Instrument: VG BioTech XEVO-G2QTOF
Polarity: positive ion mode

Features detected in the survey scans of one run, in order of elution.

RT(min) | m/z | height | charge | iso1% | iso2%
4.45 | 597.159 | 4.6e2 | 1 | 35 | -
4.45 | 209.153 | 7.0e2 | - | - | -
4.45 | 383.107 | 4.4e2 | - | - | -
4.45 | 111.022 | 3.6e2 | - | - | -
4.46 | 325.103 | 4.3e2 | - | - | -
4.46 | 137.094 | 3.9e2 | - | - | -
4.46 | 541.191 | 3.8e2 | - | - | -
4.46 | 221.120 | 4.2e2 | - | - | -
4.46 | 559.196 | 4.0e2 | - | - | -
4.46 | 597.151 | 3.5e2 | - | - | -
4.46 | 319.984 | 3.4e2 | - | - | -
4.46 | 409.083 | 4.6e2 | - | - | -
4.46 | 189.129 | 3.4e2 | - | - | -
4.46 | 231.049 | 6.4e2 | - | - | -
4.46 | 325.107 | 4.7e2 | - | - | -
4.46 | 128.954 | 3.9e2 | - | - | -
4.47 | 369.122 | 4.1e2 | - | - | -
4.47 | 648.121 | 8.9e2 | - | - | -
4.47 | 127.040 | 8.2e2 | - | - | -
4.47 | 254.082 | 3.6e2 | - | - | -
4.47 | 559.203 | 3.5e2 | - | - | -
4.47 | 154.989 | 5.3e2 | - | - | -
4.48 | 409.087 | 5.0e2 | - | - | -
4.48 | 132.048 | 4.8e2 | - | - | -
4.48 | 747.329 | 3.7e2 | - | - | -
4.49 | 319.978 | 4.5e2 | - | - | -
4.49 | 369.117 | 3.5e2 | - | - | -
4.49 | 111.020 | 4.0e2 | - | - | -
4.49 | 513.094 | 6.1e2 | - | - | -
4.50 | 340.082 | 3.5e2 | - | - | -
4.50 | 130.052 | 3.6e2 | - | - | -
4.51 | 513.104 | 5.2e2 | - | - | -
4.51 | 193.049 | 5.5e2 | - | - | -
4.51 | 207.135 | 4.6e2 | - | - | -
4.51 | 171.992 | 3.9e2 | - | - | -
4.51 | 186.958 | 9.2e2 | - | - | -
4.51 | 209.152 | 9.2e2 | 1 | 21 | -
4.51 | 355.115 | 6.2e2 | - | - | -
4.52 | 191.141 | 4.8e2 | - | - | -
4.52 | 517.125 | 3.7e2 | - | - | -
